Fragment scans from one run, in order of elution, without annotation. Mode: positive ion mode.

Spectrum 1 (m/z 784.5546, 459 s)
- strong [>30%]: 122.0980 / 124.0886 / 495.2709
- medium [10-30%]: 81.0113 / 117.0948 / 119.0607 / 122.9643 / 123.0915 / 249.9015 / 376.2143 / 383.1289 / 414.8189 / 439.2067 / 496.2661 / 514.0667 / 536.3101 / 551.3229 / 554.8536 / 585.3550 / 597.7568 / 607.3850 / 608.3898 / 664.4553 / 678.9627 / 747.3802 / 781.5105 / 782.5141 / 782.9985

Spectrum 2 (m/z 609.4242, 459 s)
- strong [>30%]: 609.4173
- medium [10-30%]: 117.0927 / 133.0918 / 147.9962 / 177.1158 / 179.1798 / 184.8859 / 185.8967 / 196.0782 / 243.2231 / 273.0550 / 283.2690 / 300.0647 / 344.0648 / 344.7925 / 353.0382 / 374.9145 / 397.1310 / 405.8566 / 461.3291 / 533.4516 / 539.3472 / 557.6559 / 571.4691 / 606.0626 / 606.3419 / 606.4230 / 606.8909

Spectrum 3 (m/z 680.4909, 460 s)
- strong [>30%]: 383.1375 / 384.1446 / 439.2031 / 440.2054 / 495.2653 / 496.2695 / 551.3260 / 607.3885
- medium [10-30%]: 327.0730 / 497.2760 / 552.3252 / 608.3834
- weak [<10%]: 147.1186 / 158.9618 / 207.1437 / 215.0522 / 311.3390 / 324.0274 / 328.0817 / 438.6546 / 441.2054 / 475.0492 / 609.3786 / 655.7953 / 663.4606 / 664.4235 / 677.4747 / 678.4476

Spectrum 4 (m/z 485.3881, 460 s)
- strong [>30%]: 142.1259 / 158.0998 / 161.0994 / 161.1246 / 174.8767 / 177.1581 / 187.0871 / 222.1141 / 234.1434 / 241.0799 / 274.7810 / 284.2138 / 291.1780 / 295.1856 / 303.1860 / 305.1610 / 310.7528 / 312.1191 / 320.2267 / 384.0956 / 413.3689 / 443.1765 / 449.1250 / 456.4389 / 468.4483 / 482.3168 / 483.3708 / 483.4455

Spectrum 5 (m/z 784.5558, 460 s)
- strong [>30%]: 122.0961
- medium [10-30%]: 52.9017 / 109.0413 / 123.0945 / 124.0852 / 215.1456 / 439.2074 / 479.6716 / 495.2633 / 685.4289 / 781.5361
- weak [<10%]: 107.0738 / 118.0876 / 121.0561 / 123.9107 / 227.1920 / 255.1611 / 307.0972 / 364.1751 / 476.6599 / 496.2708 / 521.3121 / 551.3184 / 628.7310 / 686.4171 / 687.4449 / 698.4233 / 703.3869

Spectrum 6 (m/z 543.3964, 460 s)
- strong [>30%]: 88.8673 / 111.1106 / 124.0858 / 128.9547 / 162.1317 / 174.1274 / 236.0324 / 250.1784 / 252.8804 / 256.1667 / 285.1977 / 310.2022 / 336.8998 / 346.7798 / 365.2964 / 377.2419 / 388.2610 / 407.2732 / 415.1994 / 436.6727 / 449.8972 / 469.7674 / 473.8310 / 491.4248 / 492.0471 / 541.3828 / 541.4262 / 541.4985

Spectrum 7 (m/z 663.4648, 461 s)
- strong [>30%]: 327.0792 / 383.1381 / 384.1422 / 439.2013 / 440.2078 / 495.2620 / 551.3253
- medium [10-30%]: 251.0482 / 496.2658 / 552.3223 / 607.3910 / 661.4622
- weak [<10%]: 226.9543 / 252.0455 / 252.8861 / 307.1101 / 315.8857 / 328.0674 / 343.1314 / 372.9709 / 385.1427 / 412.1316 / 438.6546 / 438.9423 / 440.1014 / 493.4786 / 497.2635 / 608.3914

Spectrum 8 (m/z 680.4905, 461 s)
- strong [>30%]: 383.1362 / 439.1985 / 495.2632 / 496.2609 / 551.3282 / 607.3927 / 608.3912
- medium [10-30%]: 327.0768 / 328.0757 / 384.1421 / 440.2039 / 441.2111 / 497.2701 / 552.3275 / 609.3936 / 663.4537
- weak [<10%]: 158.9643 / 239.0477 / 251.0512 / 373.0132 / 414.1179 / 438.9214 / 455.2533 / 474.7369 / 499.3553 / 617.2903 / 663.0681 / 664.5090

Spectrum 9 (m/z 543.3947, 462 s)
- strong [>30%]: 64.0256 / 128.9525 / 129.9973 / 171.1151 / 184.8804 / 194.1294 / 205.0807 / 207.0521 / 212.0304 / 240.7926 / 283.0306 / 283.2650 / 296.2603 / 304.2647 / 376.7549 / 381.0397 / 385.0284 / 411.0132 / 423.3915 / 482.3474 / 487.2335 / 487.3609 / 497.2305 / 498.3762 / 504.3166 / 506.4821 / 540.3876 / 541.3375

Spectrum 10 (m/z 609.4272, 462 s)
- strong [>30%]: 121.0999 / 129.9828 / 151.0456 / 158.9568 / 184.8883 / 191.8622 / 198.0955 / 210.0008 / 245.8811 / 281.0485 / 283.2549 / 297.0933 / 318.2885 / 349.1559 / 367.8190 / 402.1721 / 476.2863 / 518.4622 / 561.8561 / 566.4351 / 567.3040 / 600.0703 / 606.3320 / 606.4560 / 606.6310 / 607.3869 / 607.5235 / 607.8893

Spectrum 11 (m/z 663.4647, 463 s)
- strong [>30%]: 327.0779 / 383.1424 / 439.2003 / 495.2610 / 496.2681 / 551.3208
- medium [10-30%]: 251.0485 / 307.1093 / 384.1407 / 440.2053 / 441.2094 / 552.3288 / 553.3366 / 607.3914 / 608.3920 / 661.4445
- weak [<10%]: 174.2141 / 311.2938 / 333.0349 / 363.1732 / 385.1353 / 395.6924 / 411.8365 / 416.3524 / 459.1300 / 497.2573 / 519.2599 / 661.4831

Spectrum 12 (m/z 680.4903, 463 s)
- strong [>30%]: 327.0734 / 383.1402 / 439.2014 / 440.2020 / 495.2649 / 496.2638 / 551.3260 / 552.3267 / 607.3901
- medium [10-30%]: 184.1018 / 184.9005 / 211.0938 / 221.9628 / 307.1076 / 317.6957 / 328.0860 / 384.1433 / 497.2584 / 516.0540 / 553.3363 / 570.9361 / 602.9208 / 608.3945 / 609.4162 / 627.3641 / 663.4520 / 677.1433 / 678.4275

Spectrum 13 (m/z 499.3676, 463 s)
- strong [>30%]: 133.0343 / 163.1495 / 173.0837 / 184.8614 / 185.8884 / 189.2028 / 191.1047 / 224.1416 / 234.2500 / 244.1831 / 254.1828 / 276.2311 / 276.2741 / 329.2538 / 352.3652 / 353.2512 / 365.1594 / 367.1130 / 387.8766 / 401.2027 / 403.1505 / 413.1432 / 459.3219 / 475.7086 / 483.3882 / 496.8133 / 497.2745 / 497.3325

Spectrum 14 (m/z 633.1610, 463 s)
- strong [>30%]: 66.0382 / 129.9874 / 149.0451 / 159.0923 / 162.9131 / 223.0567 / 226.0360 / 226.9603 / 231.1048 / 265.0308 / 268.0005 / 276.9295 / 300.0646 / 301.0706 / 342.0262 / 357.0694 / 358.0631 / 361.8656 / 417.2178 / 446.3075 / 486.3507 / 585.8797 / 590.2331 / 599.8556 / 614.2725 / 614.3761 / 631.4039 / 631.4495

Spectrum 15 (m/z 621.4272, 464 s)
- strong [>30%]: 116.0075 / 137.0540 / 184.8831 / 261.1762 / 266.1336 / 284.8247 / 311.2897 / 329.0913 / 368.0632 / 533.3870 / 537.3935 / 580.4678 / 591.8250 / 600.5187 / 618.4649 / 619.4237
- medium [10-30%]: 174.1326 / 201.0477 / 281.3020 / 302.1298 / 343.2161 / 352.7987 / 395.1779 / 399.2596 / 473.3285 / 493.3414 / 504.7590 / 574.4607

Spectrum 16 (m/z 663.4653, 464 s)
- strong [>30%]: 327.0783 / 383.1416 / 439.2000 / 495.2622 / 551.3303
- medium [10-30%]: 328.0797 / 384.1375 / 440.2070 / 496.2745 / 552.3342 / 607.3834 / 661.4652
- weak [<10%]: 87.9672 / 130.1646 / 133.1057 / 183.8833 / 184.8868 / 226.9472 / 235.2077 / 251.0481 / 307.1129 / 439.0677 / 462.6941 / 488.9972 / 491.2576 / 514.8525 / 608.3897 / 659.7774

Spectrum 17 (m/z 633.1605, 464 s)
- strong [>30%]: 205.0752 / 219.1786 / 393.2302 / 631.4413
- medium [10-30%]: 118.9891 / 149.0393 / 204.8472 / 225.0516 / 267.9943 / 281.0387 / 283.0537 / 289.0019 / 297.9553 / 359.0773 / 369.2138 / 415.0300 / 439.3097 / 471.2831 / 519.2878 / 529.3365 / 533.0200 / 545.4429 / 583.3203 / 592.4165 / 610.6677 / 623.9448 / 628.9162 / 631.3593

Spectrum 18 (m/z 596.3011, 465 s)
- strong [>30%]: 109.0767 / 116.0205 / 122.0062 / 122.0942 / 140.0198 / 184.8949 / 186.9594 / 206.0740 / 229.7546 / 233.0455 / 238.0826 / 240.0953 / 240.1601 / 267.1023 / 308.0853 / 315.6702 / 329.0989 / 331.2761 / 356.9947 / 371.1745 / 412.2370 / 451.2157 / 462.8311 / 469.0519 / 497.1156 / 497.2659 / 522.6130 / 576.6147

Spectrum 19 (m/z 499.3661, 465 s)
- strong [>30%]: 121.0649 / 158.9569 / 165.9196 / 184.1074 / 184.8915 / 257.1363 / 286.2274 / 323.2328 / 344.3383 / 347.3586 / 357.3483 / 385.1615 / 438.2549 / 467.2777 / 496.3278 / 496.9913 / 497.3159 / 497.3618 / 497.4983 / 499.3628
- medium [10-30%]: 154.8881 / 168.0027 / 199.1728 / 259.0932 / 313.2808 / 385.2279 / 459.3907 / 481.3517

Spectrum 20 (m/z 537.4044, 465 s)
- strong [>30%]: 82.9920 / 129.9897 / 151.1509 / 164.9341 / 174.0645 / 183.0611 / 194.1074 / 201.1128 / 205.1322 / 217.8987 / 224.9441 / 255.0723 / 297.2823 / 318.8039 / 329.0979 / 330.0890 / 340.9268 / 357.3295 / 414.0939 / 457.4220 / 462.2533 / 490.7990 / 497.2704 / 497.4010 / 507.3250 / 522.4674 / 532.5651 / 534.5098

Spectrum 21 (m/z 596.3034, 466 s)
- strong [>30%]: 96.9066 / 105.0734 / 121.1176 / 141.0486 / 156.0049 / 184.8892 / 199.0995 / 213.1279 / 222.1827 / 226.9637 / 262.8068 / 282.1571 / 292.8552 / 297.1671 / 312.3108 / 312.8091 / 355.2860 / 385.1485 / 423.2161 / 441.2328 / 467.2652 / 494.3110 / 497.2783 / 498.2899 / 528.3529 / 593.3259 / 593.3678 / 593.4767

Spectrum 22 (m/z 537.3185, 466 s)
- strong [>30%]: 109.1246 / 134.8681 / 179.1055 / 182.0824 / 226.8887 / 251.0464 / 252.8650 / 275.0520 / 282.2732 / 307.1071 / 309.1135 / 316.8137 / 318.8077 / 329.0845 / 405.2088 / 416.4060 / 441.2185 / 445.2872 / 493.2584 / 497.2778 / 497.3823 / 499.2749 / 509.8569 / 521.1993 / 521.2357 / 534.8416 / 535.3309 / 535.4907

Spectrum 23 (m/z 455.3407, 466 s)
- strong [>30%]: 145.0692 / 150.0836 / 159.0976 / 175.1219 / 175.1429 / 190.0144 / 202.1247 / 206.0313 / 214.1196 / 221.0627 / 236.2102 / 241.1915 / 255.0598 / 270.1133 / 301.1383 / 306.9931 / 313.3057 / 342.0158 / 345.1479 / 359.0022 / 403.7349 / 409.3491 / 415.2817 / 418.9401 / 428.3249 / 439.3935 / 441.3816 / 452.4048

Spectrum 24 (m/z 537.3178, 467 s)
- strong [>30%]: 47.0211 / 49.9575 / 129.9852 / 164.9162 / 197.8857 / 231.7833 / 240.2341 / 251.0577 / 258.1554 / 261.1347 / 267.0275 / 299.2140 / 303.1758 / 303.7896 / 330.0907 / 347.0841 / 352.8029 / 369.2789 / 370.2088 / 395.7206 / 411.3969 / 413.4219 / 435.3349 / 441.2014 / 479.8551 / 483.2706 / 498.2700 / 535.3153

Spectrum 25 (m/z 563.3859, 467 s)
- strong [>30%]: 109.1059 / 134.9605 / 182.8915 / 184.8951 / 225.1680 / 264.2832 / 289.1339 / 328.8679 / 350.2468 / 362.1501 / 362.2258 / 457.7328 / 472.2428 / 475.2969 / 511.3046 / 521.2263 / 526.0493 / 556.6088 / 560.4941 / 560.7957 / 561.3665 / 561.4315 / 561.4982
- medium [10-30%]: 170.0520 / 314.8539 / 513.3634 / 554.9993 / 560.3951

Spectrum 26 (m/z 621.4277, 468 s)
- strong [>30%]: 75.0489 / 90.9754 / 97.1006 / 107.9696 / 162.1040 / 187.1145 / 216.9244 / 244.2083 / 255.1772 / 273.1670 / 328.1644 / 341.3680 / 343.0653 / 378.7939 / 392.2994 / 447.2546 / 485.1713 / 511.2596 / 523.2548 / 541.4156 / 549.3544 / 550.1197 / 553.6920 / 618.3743 / 619.3690 / 619.4062 / 619.4459 / 619.7311

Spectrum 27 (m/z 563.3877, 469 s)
- strong [>30%]: 395.2614 / 449.1759 / 560.3055 / 560.4264 / 561.4008
- medium [10-30%]: 100.9706 / 143.0172 / 151.9668 / 171.0058 / 184.8833 / 250.9946 / 265.8579 / 291.1578 / 310.2059 / 329.1819 / 331.0334 / 347.1656 / 356.9270 / 376.2609 / 377.9615 / 388.2338 / 390.2324 / 411.2677 / 459.4546 / 515.3855 / 515.4578 / 561.4933 / 561.8612

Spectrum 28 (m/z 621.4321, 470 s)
- strong [>30%]: 117.0951 / 121.1023 / 125.1303 / 169.1943 / 184.8862 / 215.2541 / 240.9723 / 268.2684 / 275.0588 / 287.2962 / 291.1990 / 293.1347 / 312.2886 / 368.3658 / 370.8990 / 378.2639 / 455.1960 / 528.8795 / 583.3932 / 597.8894 / 606.6176 / 617.4450 / 618.3503 / 618.8354 / 619.0385 / 619.3406 / 619.4116 / 619.4767

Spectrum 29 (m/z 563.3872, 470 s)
- strong [>30%]: 118.9849 / 137.1359 / 167.0009 / 213.1055 / 247.9050 / 316.9804 / 347.1996 / 379.1629 / 392.2802 / 432.2390 / 436.2246 / 455.1991 / 533.2642 / 534.9247 / 560.5068 / 561.4033
- medium [10-30%]: 167.1630 / 185.8781 / 202.8640 / 220.1405 / 282.2649 / 369.1990 / 423.2696 / 453.2140 / 502.3351 / 520.2822 / 561.3197 / 561.5081

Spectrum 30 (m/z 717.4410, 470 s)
- strong [>30%]: 118.1333 / 439.2018 / 497.2806 / 498.2775 / 550.3428 / 613.4012 / 715.4324
- medium [10-30%]: 109.1081 / 121.0629 / 193.1577 / 226.9458 / 245.9940 / 280.7022 / 311.2870 / 338.0011 / 343.1358 / 362.2642 / 441.2606 / 499.2697 / 525.2788 / 549.3738 / 580.1336 / 583.3740 / 661.3728 / 662.3369 / 669.6716 / 706.9189 / 711.1958

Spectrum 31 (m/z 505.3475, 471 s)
- strong [>30%]: 151.1438 / 164.1275 / 171.1050 / 185.9025 / 200.1349 / 205.0840 / 221.1042 / 235.0555 / 243.8728 / 275.1875 / 284.8153 / 330.2413 / 366.1612 / 372.4606 / 380.2251 / 381.3164 / 389.2547 / 400.3232 / 403.2434 / 404.2832 / 433.3900 / 463.3029 / 467.3386 / 469.3457 / 469.3846 / 503.3058 / 503.3393 / 503.3787

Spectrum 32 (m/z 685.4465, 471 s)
- strong [>30%]: 93.0682 / 116.9876 / 130.0832 / 134.0952 / 145.0767 / 173.1158 / 200.1521 / 223.0651 / 271.1223 / 292.0797 / 316.1841 / 341.0143 / 404.3438 / 433.7305 / 440.2434 / 450.9549 / 480.0614 / 480.0963 / 482.8389 / 482.9701 / 495.2461 / 497.2881 / 528.5645 / 580.0818 / 618.4304 / 669.5283 / 675.4018 / 683.4269

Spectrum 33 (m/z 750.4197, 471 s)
- strong [>30%]: 709.3785 / 710.3822
- medium [10-30%]: 693.3616 / 694.3547 / 711.3870 / 712.3854
- weak [<10%]: 99.0819 / 111.0418 / 151.0045 / 210.1314 / 331.1535 / 333.0726 / 372.1732 / 383.2315 / 387.4667 / 447.1540 / 471.1591 / 498.9914 / 521.2147 / 642.4061 / 650.2336 / 679.4475 / 695.3400 / 696.3566 / 709.1390 / 713.4038 / 713.4558 / 748.4891

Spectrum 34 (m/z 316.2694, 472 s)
- strong [>30%]: 108.0609 / 109.0708 / 113.8997 / 119.0894 / 162.0892 / 182.0881 / 183.0912 / 202.1195 / 230.0027 / 230.1566 / 232.2053 / 245.1772 / 286.2251 / 300.2274 / 301.2425 / 302.2461 / 314.1736
- medium [10-30%]: 170.0992 / 186.0792 / 191.0917 / 198.1271 / 220.0759 / 231.2086 / 260.0495 / 284.2014 / 285.2122 / 286.1676 / 300.1899

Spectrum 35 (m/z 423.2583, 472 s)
- strong [>30%]: 98.9571 / 106.0613 / 116.9737 / 118.9764 / 123.1612 / 128.0527 / 132.0930 / 156.9832 / 167.0294 / 170.9963 / 172.0098 / 172.0856 / 172.9908 / 174.9901 / 177.0059 / 179.0100 / 181.0556 / 182.9997 / 184.9878 / 185.0733 / 189.0186 / 195.0718 / 200.9956 / 215.0386 / 228.0569 / 235.0955 / 311.1470 / 343.1880

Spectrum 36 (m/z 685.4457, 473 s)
- strong [>30%]: 79.0404 / 135.1248 / 226.9486 / 231.0870 / 250.1315 / 264.7753 / 268.2943 / 283.2788 / 329.1857 / 341.1990 / 369.2293 / 393.3133 / 416.0445 / 440.2072 / 441.2309 / 442.2056 / 478.7878 / 481.8149 / 599.4667 / 602.3354 / 614.8359 / 619.2311 / 643.5804 / 654.7466 / 682.4946 / 683.3926 / 683.4398 / 683.7906

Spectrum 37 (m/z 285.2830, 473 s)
- strong [>30%]: 61.9079 / 111.0793 / 126.9714 / 130.9720 / 144.0808 / 150.0884 / 158.1575 / 160.0806 / 167.0728 / 168.0905 / 181.0846 / 184.1081 / 185.1178 / 191.1903 / 192.8644 / 193.8635 / 199.1364 / 200.1009 / 201.0875 / 212.1437 / 226.1518 / 228.1616 / 230.8722 / 240.1386 / 268.2063
- medium [10-30%]: 127.0499 / 134.0811 / 183.0935

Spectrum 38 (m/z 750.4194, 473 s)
- strong [>30%]: 709.3773 / 710.3794 / 711.3845
- medium [10-30%]: 693.3485 / 694.3538 / 695.3553 / 712.3785 / 750.4149
- weak [<10%]: 91.0552 / 122.0568 / 175.0770 / 216.9157 / 257.1428 / 279.0937 / 337.1780 / 371.2283 / 387.1485 / 388.2184 / 441.2896 / 505.1757 / 563.8259 / 579.4478 / 631.4144 / 632.4252 / 654.3393 / 669.4547 / 677.3176 / 711.8854

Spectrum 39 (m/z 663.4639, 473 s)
- strong [>30%]: 163.1548 / 219.1816 / 251.0552 / 255.1583 / 277.2116 / 367.1136 / 383.1382 / 385.1578 / 390.2327 / 398.1396 / 405.2118 / 431.7959 / 439.2024 / 440.2092 / 448.2908 / 495.2602 / 496.1400 / 496.2461 / 496.2773 / 551.3309 / 552.3240 / 607.3862 / 619.3747 / 619.4243 / 620.2914 / 661.3612 / 661.4559 / 663.4674

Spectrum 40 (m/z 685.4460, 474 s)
- strong [>30%]: 137.1333 / 145.1002 / 158.9593 / 224.8752 / 225.0424 / 229.1785 / 248.1301 / 253.1906 / 272.0265 / 340.8825 / 409.3121 / 435.2348 / 438.2962 / 442.3724 / 506.9974 / 509.2622 / 513.3359 / 525.2822 / 573.4023 / 584.3412 / 584.3970 / 634.4030 / 664.6578 / 675.5286 / 682.1038 / 682.4001 / 682.4448 / 683.4202

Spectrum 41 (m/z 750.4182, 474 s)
- strong [>30%]: 709.3758 / 710.3791 / 711.3784
- medium [10-30%]: 693.3434 / 712.3839
- weak [<10%]: 184.8940 / 273.1733 / 335.0612 / 447.1525 / 489.1947 / 509.3169 / 521.2148 / 582.4164 / 653.3133 / 655.3131 / 694.3611 / 695.3437 / 713.3594 / 713.4436

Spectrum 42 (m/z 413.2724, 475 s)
- strong [>30%]: 95.0948 / 115.0065 / 118.0660 / 150.0955 / 157.0854 / 169.9455 / 184.8831 / 189.0167 / 189.1207 / 196.0810 / 200.1063 / 200.1485 / 200.9095 / 206.2510 / 230.1196 / 257.2254 / 259.0833 / 265.1508 / 267.1997 / 283.2349 / 309.8553 / 352.3878 / 362.2179 / 371.1665 / 379.2237 / 410.2589 / 411.3279 / 411.3734

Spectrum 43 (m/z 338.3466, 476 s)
- strong [>30%]: 256.2626
- medium [10-30%]: 95.0814 / 100.1165 / 102.0907 / 109.1017 / 132.0813 / 161.1147 / 164.1503 / 338.3488
- weak [<10%]: 93.0718 / 111.1171 / 114.0897 / 119.0695 / 121.1000 / 145.0908 / 154.0817 / 162.1294 / 168.1705 / 184.8780 / 185.1135 / 197.1166 / 198.9370 / 200.1122 / 222.1292 / 256.3073 / 258.8178 / 294.1610 / 323.1614

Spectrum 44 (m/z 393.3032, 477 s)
- strong [>30%]: 149.0238 / 161.1173
- medium [10-30%]: 84.0051 / 95.0523 / 106.0631 / 124.9633 / 135.0855 / 150.9259 / 151.0311 / 152.9917 / 163.1218 / 170.0599 / 180.0844 / 181.0606 / 197.1334 / 201.8645 / 212.1090 / 218.1251 / 241.1606 / 253.8946 / 258.2259 / 266.2022 / 269.1883 / 281.1657 / 330.1434 / 390.2839 / 391.2857 / 391.4329

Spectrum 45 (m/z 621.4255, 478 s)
- strong [>30%]: 136.0193 / 150.1250 / 173.1154 / 196.1259 / 243.9534 / 248.1273 / 250.1851 / 272.9830 / 289.9706 / 308.9490 / 329.1849 / 358.3576 / 358.3877 / 361.2002 / 362.2260 / 395.8951 / 417.2796 / 463.5082 / 484.3215 / 504.1341 / 519.3743 / 551.8159 / 578.2317 / 578.2939 / 593.9875 / 618.4097 / 619.4059 / 619.7513

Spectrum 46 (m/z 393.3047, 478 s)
- strong [>30%]: 149.0243
- medium [10-30%]: 121.0286 / 150.0257
- weak [<10%]: 122.0315 / 281.1713

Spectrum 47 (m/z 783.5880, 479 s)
- strong [>30%]: 393.2975 / 413.2657
- medium [10-30%]: 394.3005 / 414.2675
- weak [<10%]: 122.0971 / 301.1411 / 395.3063 / 415.2766

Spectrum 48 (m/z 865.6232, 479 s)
- strong [>30%]: 393.2931 / 495.2968 / 496.2982
- medium [10-30%]: 129.9921 / 184.9023 / 191.0308 / 199.1224 / 204.1216 / 229.7637 / 269.8974 / 281.8335 / 311.1744 / 320.8578 / 353.1620 / 361.2078 / 374.3179 / 387.9596 / 393.3351 / 394.2974 / 394.8938 / 395.3068 / 473.3206 / 473.3856 / 492.4276 / 510.8010 / 621.2882 / 752.5974 / 766.4030

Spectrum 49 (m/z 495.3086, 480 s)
- strong [>30%]: 90.9754 / 117.0883 / 148.0349 / 156.9432 / 158.1556 / 158.9618 / 159.8514 / 184.8940 / 190.1705 / 197.8995 / 236.9077 / 265.1378 / 266.7964 / 270.3124 / 286.3450 / 296.8121 / 306.1249 / 318.7906 / 321.9528 / 334.8062 / 335.2215 / 345.2545 / 361.0446 / 368.2160 / 452.3330 / 469.3231 / 475.3702 / 475.5742

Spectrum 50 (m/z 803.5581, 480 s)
- strong [>30%]: 413.2636 / 414.2701
- medium [10-30%]: 127.0744 / 129.9906 / 189.0174 / 233.1577 / 240.1321 / 260.9062 / 276.1320 / 301.1345 / 302.1555 / 303.1582 / 386.7878 / 393.7629 / 454.9731 / 541.2253 / 555.3740 / 726.5787 / 800.5665 / 801.4844
- weak [<10%]: 265.8448 / 269.0508 / 303.9280 / 339.1686 / 465.2188 / 728.6886 / 801.4171 / 801.5621

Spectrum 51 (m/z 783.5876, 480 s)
- strong [>30%]: 101.0545 / 124.0852 / 393.2957 / 413.2659 / 414.2673 / 627.8829
- medium [10-30%]: 47.9151 / 93.0678 / 122.0942 / 124.9097 / 154.1532 / 171.1307 / 175.1348 / 226.9548 / 267.2159 / 301.1447 / 322.8712 / 364.2435 / 393.1707 / 394.2980 / 435.4009 / 452.3152 / 495.3151 / 741.4936 / 779.8883 / 781.0074 / 781.4796 / 781.5419

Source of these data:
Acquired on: maXis
Sample: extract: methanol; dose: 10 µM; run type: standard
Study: NIH Pharmacologically Active Library
Repository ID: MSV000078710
